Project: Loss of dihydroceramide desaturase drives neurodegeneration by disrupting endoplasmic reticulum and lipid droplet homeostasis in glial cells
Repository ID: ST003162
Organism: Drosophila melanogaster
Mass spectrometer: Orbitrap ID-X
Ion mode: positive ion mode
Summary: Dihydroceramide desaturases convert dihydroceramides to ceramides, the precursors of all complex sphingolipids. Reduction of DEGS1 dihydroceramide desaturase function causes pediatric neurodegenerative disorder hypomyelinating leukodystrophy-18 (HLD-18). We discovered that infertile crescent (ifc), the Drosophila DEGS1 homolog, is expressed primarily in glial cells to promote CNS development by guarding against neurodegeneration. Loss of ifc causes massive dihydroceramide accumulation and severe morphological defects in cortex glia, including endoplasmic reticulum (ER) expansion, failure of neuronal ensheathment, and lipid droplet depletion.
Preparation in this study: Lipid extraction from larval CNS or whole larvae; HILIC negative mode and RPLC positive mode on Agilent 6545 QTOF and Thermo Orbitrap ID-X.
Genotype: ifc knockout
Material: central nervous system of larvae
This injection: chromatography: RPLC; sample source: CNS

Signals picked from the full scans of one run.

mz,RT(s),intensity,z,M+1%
616.463,143,9.1e4,1,37
437.194,143,5.0e4,1,37
516.332,144,2.0e5,1,39
281.138,144,6.6e4,1,19
489.304,144,7.1e4,-,-
542.390,144,5.7e4,3,54
513.039,145,5.2e4,-,-
527.714,145,4.5e4,3,89
353.107,145,1.5e5,1,17
502.280,146,1.9e5,1,35
544.327,146,1.4e5,1,33
474.249,146,4.5e4,1,26
457.222,146,7.5e4,1,36
574.301,146,6.1e4,1,45
717.017,146,5.7e4,-,-
230.248,146,5.7e4,-,-
738.529,146,5.2e4,2,89
513.374,146,4.5e4,-,-
616.348,146,4.3e4,1,41
530.311,146,4.7e4,1,31
356.316,147,8.5e4,1,18
498.364,147,4.6e4,3,86
716.515,148,8.4e4,1,36
694.502,148,9.4e4,2,69
672.489,149,1.0e5,2,80
650.978,149,8.2e4,1,14
474.285,149,7.9e4,1,32
424.327,149,7.5e4,1,25
674.958,149,5.9e4,-,-
486.249,150,6.0e4,1,27
413.196,150,4.6e4,-,-
650.476,150,1.0e5,1,31
584.437,150,6.5e4,2,63
628.463,150,1.0e5,2,73
562.424,150,5.1e4,1,22
606.450,151,9.2e4,2,62
295.101,151,7.7e4,1,17
398.050,151,5.8e4,-,-
590.887,153,2.0e5,1,13
393.926,153,5.6e4,3,92
1180.765,153,4.8e4,1,43
526.359,154,2.1e5,1,29
590.385,155,3.1e5,1,27
354.240,155,1.8e5,1,19
348.059,155,8.3e4,1,20
1179.762,155,7.0e4,-,-
339.153,155,4.4e4,-,-
633.385,157,5.4e4,-,-
307.033,157,5.7e4,-,-
442.259,157,5.4e4,-,-
414.240,158,6.0e4,1,24
511.414,158,5.2e4,-,-
674.505,159,4.6e4,1,40
295.101,159,1.1e5,1,16
398.050,159,7.0e4,1,23
482.332,159,4.4e4,1,34
561.737,159,4.3e4,3,81
532.386,160,5.4e4,3,73
767.550,161,4.3e4,2,88
274.274,162,2.0e5,-,-
265.079,162,1.5e5,1,18
256.264,162,5.8e4,1,19
655.398,162,5.6e4,2,75
331.217,162,5.4e4,1,23
745.536,162,5.0e4,1,42
517.711,162,4.7e4,-,-
503.036,162,4.9e4,3,76
540.374,163,2.1e5,1,28
746.038,163,4.8e4,-,-
291.153,163,4.5e4,-,-
723.523,163,6.0e4,2,92
702.012,164,6.4e4,2,45
635.973,165,4.8e4,-,-
657.484,165,9.1e4,2,74
679.497,165,8.4e4,2,79
613.458,165,6.8e4,-,-
701.510,166,6.8e4,-,-
591.445,166,4.3e4,2,77
339.153,166,1.0e5,1,24
635.471,166,7.3e4,1,29
482.369,167,1.0e5,1,27
198.953,167,6.9e4,-,-
501.409,167,5.4e4,-,-
613.959,167,4.7e4,-,-
313.083,168,1.3e5,1,18
484.315,169,8.3e4,-,-
372.311,170,1.8e5,1,23
266.150,170,1.6e5,1,16
210.087,170,7.7e4,-,-
570.238,170,4.4e4,1,24
498.322,171,1.7e5,1,31
483.647,172,2.1e5,1,16
397.201,172,1.4e5,1,29
724.966,172,3.4e5,-,-
470.290,172,1.6e5,1,32
430.259,172,9.1e4,1,25
414.228,172,7.5e4,1,24
371.327,173,5.8e4,1,25
725.468,173,2.8e5,2,46
483.981,173,1.7e5,-,-
245.111,174,9.8e4,1,19
506.267,174,2.0e5,1,30
534.298,174,1.1e5,1,33
450.204,174,7.5e4,1,23
437.374,175,5.2e4,-,-
580.272,176,1.7e5,1,27
748.542,177,5.2e4,-,-
468.309,177,5.1e4,1,24
854.547,178,5.8e4,1,52
561.380,178,6.4e4,2,64
253.239,179,8.5e4,1,17
494.324,180,1.5e5,1,27
539.366,180,1.5e5,2,56
810.521,180,1.1e5,1,56
753.046,180,4.5e4,-,-
704.516,180,7.9e4,1,39
1060.699,180,5.1e4,1,66
766.495,181,2.3e5,1,44
369.084,181,9.1e4,1,22
730.531,181,5.1e4,-,-
517.353,182,2.5e5,2,53
1016.672,182,1.3e5,1,54
660.489,182,1.0e5,-,-
686.505,183,5.7e4,2,89
750.500,183,5.2e4,1,47
708.518,184,5.3e4,2,87
972.646,184,3.6e5,1,51
225.207,184,1.8e5,-,-
664.492,184,5.4e4,2,65
617.466,185,5.1e4,1,24
706.474,185,1.1e5,1,43
642.479,186,4.6e4,2,68
616.463,186,1.4e5,-,-
464.814,187,6.9e4,2,49
662.448,187,2.5e5,1,38
956.651,187,7.2e4,1,50
573.440,187,6.1e4,-,-
603.341,187,4.6e4,1,28
639.372,187,4.5e4,1,32
540.411,188,1.0e5,1,41
442.801,188,6.8e4,2,64
572.437,189,1.8e5,-,-
912.625,189,1.6e5,1,48
452.277,189,9.7e4,1,23
595.345,190,7.6e4,1,32
611.319,190,4.9e4,1,32
390.322,190,7.0e4,1,21
518.369,190,4.8e4,1,28
868.599,192,3.5e5,1,50
551.319,192,1.5e5,1,30
567.293,192,7.1e4,1,31
861.497,192,6.7e4,1,51
556.442,192,4.9e4,-,-
845.523,192,4.9e4,1,40
528.411,192,2.4e5,1,28
494.324,192,3.0e5,1,27
305.168,192,2.0e5,1,18
474.343,193,5.0e4,1,26
523.267,193,5.1e4,1,35
507.293,194,2.4e5,1,27
572.416,194,4.7e4,1,38
484.385,195,3.0e5,1,26
817.471,195,1.3e5,1,56
468.390,195,1.5e5,1,29
801.497,195,1.0e5,1,44
512.416,195,8.9e4,1,30
515.424,195,5.7e4,1,42
528.390,195,9.6e4,1,30
463.267,196,2.0e5,1,29
514.374,196,4.4e4,-,-
757.471,197,1.5e5,1,46
440.358,197,2.7e5,1,22
773.445,197,2.3e5,1,42
484.363,197,1.0e5,1,32
822.594,197,6.5e4,-,-
902.809,198,2.1e5,-,-
940.757,198,8.3e4,-,-
470.348,198,6.2e4,1,30
779.526,198,5.2e4,-,-
1299.794,198,5.0e4,-,-
1452.682,198,5.0e4,-,-
924.791,198,2.4e5,-,-
947.867,198,1.4e5,1,10
419.240,199,9.7e4,-,-
370.259,199,9.2e4,-,-
397.993,199,1.2e5,-,-
771.903,199,1.2e5,-,-
778.567,200,1.1e5,1,46
379.305,200,7.8e4,-,-
713.445,200,2.9e5,1,46
764.552,200,6.2e4,1,40
520.340,200,4.9e4,-,-
396.332,200,1.7e5,1,25
925.885,200,1.0e5,-,-
735.500,201,9.5e4,-,-
424.363,201,1.7e5,1,32
1100.754,201,1.4e5,-,-
267.172,201,1.3e5,-,-
556.405,201,5.4e4,3,68
1254.736,202,7.3e4,-,-
